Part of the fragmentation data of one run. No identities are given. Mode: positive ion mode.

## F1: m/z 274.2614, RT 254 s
Small [below 5%] at m/z 98.9471, 118.0611, 130.9781, 203.0635, 212.1296, 212.2240, 257.2492.
Medium [5-25%] at m/z 88.0450, 106.0566, 230.2345, 256.2474.
Large [above 25% of base peak] at m/z 274.2605.

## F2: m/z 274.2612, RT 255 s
Small [below 5%] at m/z 91.0255, 102.0641, 230.2271, 257.2511.
Medium [5-25%] at m/z 70.0313, 88.0454, 106.0583, 212.2193, 256.2505.
Large [above 25% of base peak] at m/z 274.2603.

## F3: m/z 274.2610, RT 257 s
Small [below 5%] at m/z 98.9464, 105.0437, 155.0619, 212.2213.
Medium [5-25%] at m/z 88.0465, 102.0642, 106.0585, 191.0692, 230.2325.
Large [above 25% of base peak] at m/z 256.2484, 274.2606.

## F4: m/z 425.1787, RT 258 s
Medium [5-25%] at m/z 82.9502, 98.9468, 112.9628, 167.0014, 223.0300, 245.9213, 269.9238, 289.9327, 291.9302, 311.9352, 331.9409, 351.9506, 352.9378, 373.9599, 393.9643, 415.9669.
Large [above 25% of base peak] at m/z 130.9765, 148.9893.

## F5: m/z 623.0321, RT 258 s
Medium [5-25%] at m/z 269.9233, 287.9356, 289.9314, 290.9160, 331.9451, 351.9514, 353.9475, 413.9708, 415.9662, 455.9829, 457.9787, 475.9905, 541.0066.
Large [above 25% of base peak] at m/z 393.9635, 477.9855, 540.0039, 558.0143, 623.0316.

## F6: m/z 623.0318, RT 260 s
Small [below 5%] at m/z 353.9465.
Medium [5-25%] at m/z 269.9233, 289.9316, 290.9154, 329.9473, 331.9445, 351.9510, 413.9700, 415.9659, 455.9824, 457.9808, 541.0065.
Large [above 25% of base peak] at m/z 393.9629, 475.9887, 477.9855, 540.0038, 558.0148, 623.0313.

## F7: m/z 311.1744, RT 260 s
Small [below 5%] at m/z 98.9483, 111.0546, 135.0187, 148.9870, 154.0350.
Medium [5-25%] at m/z 109.0009, 111.0172, 125.0338, 130.9766, 153.0314, 163.0918, 181.0306, 181.1036, 191.0872, 210.1037, 237.0968.
Large [above 25% of base peak] at m/z 209.0998.

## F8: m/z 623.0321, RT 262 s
Small [below 5%] at m/z 269.9236, 353.9465.
Medium [5-25%] at m/z 289.9313, 291.9259, 331.9444, 351.9511, 373.9582, 413.9712, 415.9669, 455.9835, 457.9801, 541.0071.
Large [above 25% of base peak] at m/z 393.9638, 475.9901, 477.9857, 540.0039, 558.0150, 623.0314.

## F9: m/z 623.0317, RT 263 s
Medium [5-25%] at m/z 287.9352, 289.9311, 291.9273, 329.9478, 331.9441, 351.9514, 353.9453, 413.9707, 415.9658, 455.9826, 457.9796, 475.9897, 541.0056.
Large [above 25% of base peak] at m/z 393.9633, 477.9857, 540.0034, 558.0147, 623.0320.

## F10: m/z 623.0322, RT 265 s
Small [below 5%] at m/z 269.9248, 290.9154.
Medium [5-25%] at m/z 287.9353, 289.9315, 331.9440, 351.9517, 353.9474, 393.9641, 413.9703, 415.9663, 455.9824, 457.9785, 541.0076.
Large [above 25% of base peak] at m/z 475.9899, 477.9857, 540.0040, 558.0141, 623.0319.

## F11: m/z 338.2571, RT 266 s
Medium [5-25%] at m/z 116.9583, 130.9762, 148.9889, 169.0779, 308.0759.
Large [above 25% of base peak] at m/z 336.1101, 338.2560.

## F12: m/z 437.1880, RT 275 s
Medium [5-25%] at m/z 70.0315, 130.9759, 148.9887, 152.0380, 398.1766.
Large [above 25% of base peak] at m/z 397.1704, 437.1895.

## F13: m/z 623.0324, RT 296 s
Medium [5-25%] at m/z 269.9241, 289.9317, 290.9148, 291.9269, 331.9437, 351.9510, 353.9472, 413.9710, 415.9655, 455.9825, 457.9777, 475.9896, 541.0059.
Large [above 25% of base peak] at m/z 393.9644, 477.9854, 540.0040, 558.0153, 623.0319.

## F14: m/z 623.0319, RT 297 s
Medium [5-25%] at m/z 269.9232, 287.9362, 289.9312, 290.9143, 331.9438, 351.9517, 395.9598, 413.9707, 415.9662, 455.9828, 457.9799, 541.0065.
Large [above 25% of base peak] at m/z 393.9634, 475.9894, 477.9855, 540.0037, 558.0160, 623.0320.

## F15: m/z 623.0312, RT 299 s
Medium [5-25%] at m/z 269.9241, 289.9318, 290.9164, 331.9440, 351.9507, 353.9471, 395.9602, 413.9707, 415.9677, 455.9827, 457.9793, 475.9904, 541.0062.
Large [above 25% of base peak] at m/z 393.9633, 477.9850, 540.0039, 558.0151, 623.0320.

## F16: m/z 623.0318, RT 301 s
Small [below 5%] at m/z 353.9481, 395.9609.
Medium [5-25%] at m/z 269.9238, 289.9307, 331.9441, 351.9506, 373.9561, 413.9707, 415.9670, 455.9839, 457.9773, 475.9892, 541.0057.
Large [above 25% of base peak] at m/z 393.9635, 477.9849, 540.0038, 558.0146, 623.0313.

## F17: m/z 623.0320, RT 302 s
Medium [5-25%] at m/z 269.9242, 287.9346, 289.9310, 331.9438, 351.9509, 353.9459, 373.9563, 413.9698, 415.9660, 455.9825, 457.9781, 475.9886, 541.0051.
Large [above 25% of base peak] at m/z 393.9633, 477.9852, 540.0034, 558.0148, 623.0309.

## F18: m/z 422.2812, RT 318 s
Medium [5-25%] at m/z 98.9492, 112.9640, 363.2639, 419.2657.
Large [above 25% of base peak] at m/z 130.9761, 148.9895, 167.0038, 362.2594, 422.2807.

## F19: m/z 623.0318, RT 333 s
Medium [5-25%] at m/z 269.9241, 289.9315, 291.9280, 331.9443, 351.9508, 353.9455, 395.9579, 413.9710, 415.9664, 455.9825, 457.9786, 475.9893, 541.0046.
Large [above 25% of base peak] at m/z 393.9633, 477.9851, 540.0037, 558.0145, 623.0319.

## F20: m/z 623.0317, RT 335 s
Small [below 5%] at m/z 269.9230.
Medium [5-25%] at m/z 287.9353, 289.9327, 331.9444, 351.9511, 373.9562, 413.9709, 415.9667, 455.9824, 457.9805, 475.9905, 478.9834, 541.0065.
Large [above 25% of base peak] at m/z 393.9632, 477.9857, 540.0035, 558.0142, 623.0313.

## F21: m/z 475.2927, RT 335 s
Small [below 5%] at m/z 269.0419, 365.1688.
Medium [5-25%] at m/z 252.0359, 308.1011, 364.1660, 473.3358.
Large [above 25% of base peak] at m/z 251.0322, 307.0972, 363.1635.

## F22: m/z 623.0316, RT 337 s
Small [below 5%] at m/z 373.9579.
Medium [5-25%] at m/z 269.9220, 289.9308, 290.9161, 331.9447, 351.9508, 353.9468, 393.9643, 413.9709, 415.9671, 455.9826, 457.9802, 541.0056.
Large [above 25% of base peak] at m/z 475.9900, 477.9850, 540.0038, 558.0149, 623.0311.

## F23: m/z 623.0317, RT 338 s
Medium [5-25%] at m/z 269.9237, 289.9306, 290.9160, 331.9446, 351.9515, 353.9465, 373.9554, 413.9698, 415.9670, 455.9832, 457.9786, 541.0060.
Large [above 25% of base peak] at m/z 393.9630, 475.9885, 477.9851, 540.0037, 558.0147, 623.0312.

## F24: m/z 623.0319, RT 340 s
Small [below 5%] at m/z 333.9392, 373.9573.
Medium [5-25%] at m/z 269.9227, 289.9307, 331.9427, 351.9512, 353.9458, 393.9631, 413.9703, 415.9667, 455.9828, 457.9785, 475.9896, 541.0065.
Large [above 25% of base peak] at m/z 477.9847, 540.0033, 558.0155, 623.0312.

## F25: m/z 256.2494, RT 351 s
Small [below 5%] at m/z 74.0275, 83.0559, 116.0804, 130.0962.
Medium [5-25%] at m/z 88.0460, 102.0629.
Large [above 25% of base peak] at m/z 256.2498.

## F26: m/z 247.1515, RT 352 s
Medium [5-25%] at m/z 83.0300, 98.0301, 107.0330, 120.0544, 125.0615, 148.0623, 154.0505, 165.0913.
Large [above 25% of base peak] at m/z 124.0610.

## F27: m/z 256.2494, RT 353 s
Small [below 5%] at m/z 83.0543, 158.0988.
Medium [5-25%] at m/z 102.0622, 116.0801.
Large [above 25% of base peak] at m/z 256.2485.

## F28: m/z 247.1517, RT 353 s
Small [below 5%] at m/z 125.0644.
Medium [5-25%] at m/z 70.0318, 103.0294, 107.0328, 120.0541, 154.0529.
Large [above 25% of base peak] at m/z 124.0611, 148.0630.

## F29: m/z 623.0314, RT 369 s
Medium [5-25%] at m/z 269.9240, 289.9313, 331.9441, 333.9419, 351.9513, 353.9464, 393.9634, 395.9582, 413.9709, 415.9661, 455.9840, 457.9773, 541.0081.
Large [above 25% of base peak] at m/z 475.9900, 477.9850, 540.0045, 558.0151, 623.0312.

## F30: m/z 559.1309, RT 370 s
Small [below 5%] at m/z 519.2564.
Large [above 25% of base peak] at m/z 559.1289.

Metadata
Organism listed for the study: Skin microbe isolates
Acquired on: impact HD
Setting: human skin isolate
Extract: SPE HLB, 100% MeOH elution
Medium: TSB
Material: culture extract of skin isolate
Dataset: Human Skin Microbiome Isolates
